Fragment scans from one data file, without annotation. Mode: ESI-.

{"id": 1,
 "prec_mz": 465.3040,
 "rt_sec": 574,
 "mz": [51.7011, 96.9602, 421.3692, 465.3045],
 "ab": [45, 134, 7, 999]}

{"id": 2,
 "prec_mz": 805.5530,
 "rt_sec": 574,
 "mz": [78.9592, 79.0818, 80.0989, 107.9116, 168.0434, 255.2332, 269.2479, 279.2328, 281.2474, 303.2332, 451.3141, 494.3265, 532.0964, 542.8340, 656.9177, 756.5527],
 "ab": [34, 37, 35, 31, 40, 48, 418, 999, 63, 40, 34, 34, 33, 38, 37, 236]}

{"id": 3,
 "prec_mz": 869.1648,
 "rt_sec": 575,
 "mz": [61.9884, 73.0034, 90.0974, 165.0410, 237.0439, 451.2474, 478.4389],
 "ab": [963, 608, 600, 999, 627, 666, 704]}

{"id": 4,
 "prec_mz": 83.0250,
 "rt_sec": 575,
 "mz": [68.0017, 83.0250],
 "ab": [8, 999]}

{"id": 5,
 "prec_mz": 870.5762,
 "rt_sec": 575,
 "mz": [61.9883, 68.0043, 91.8582, 275.8933, 303.2332, 312.0742, 407.9052, 689.0746, 821.5871],
 "ab": [999, 120, 115, 111, 148, 130, 123, 113, 170]}

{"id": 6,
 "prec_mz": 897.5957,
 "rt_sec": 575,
 "mz": [61.9883, 90.8588, 482.2268, 519.8812],
 "ab": [999, 31, 32, 33]}

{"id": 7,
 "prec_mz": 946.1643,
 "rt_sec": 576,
 "mz": [58.0128, 91.0221, 124.1544, 139.9639, 155.1345, 165.0410, 165.9545, 216.7644, 223.0289, 225.0080, 228.1370, 237.1039, 239.0600, 299.0264, 300.0260, 357.0130, 373.0443, 523.4854],
 "ab": [126, 533, 118, 117, 123, 999, 132, 123, 573, 846, 119, 122, 191, 470, 187, 367, 380, 142]}

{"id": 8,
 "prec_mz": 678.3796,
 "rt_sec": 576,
 "mz": [58.0307, 68.0429, 68.9412, 117.1325, 194.0823, 314.3779, 531.4089, 635.8058],
 "ab": [693, 658, 716, 750, 999, 659, 633, 679]}

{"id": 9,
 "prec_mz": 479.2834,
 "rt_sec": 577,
 "mz": [53.2544, 96.9602, 381.2118, 479.2839],
 "ab": [43, 273, 11, 999]}

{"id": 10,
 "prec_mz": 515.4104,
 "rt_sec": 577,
 "mz": [84.8834, 99.9027, 126.9399, 127.0219, 138.8457, 152.9214, 166.9012, 303.7342, 357.0498, 515.4110],
 "ab": [39, 37, 40, 33, 34, 36, 37, 33, 32, 999]}

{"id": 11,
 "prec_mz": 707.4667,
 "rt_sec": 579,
 "mz": [86.0173, 147.8833, 149.0974, 166.9042, 179.1624, 189.2056, 224.8177, 291.1902, 306.3571, 311.2010, 383.2585, 425.3493, 473.3033, 647.4092, 707.4674],
 "ab": [21, 25, 50, 23, 20, 24, 21, 21, 26, 105, 102, 22, 25, 100, 999]}

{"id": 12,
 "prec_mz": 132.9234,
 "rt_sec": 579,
 "mz": [100.9337, 115.9208, 132.9236],
 "ab": [231, 999, 516]}
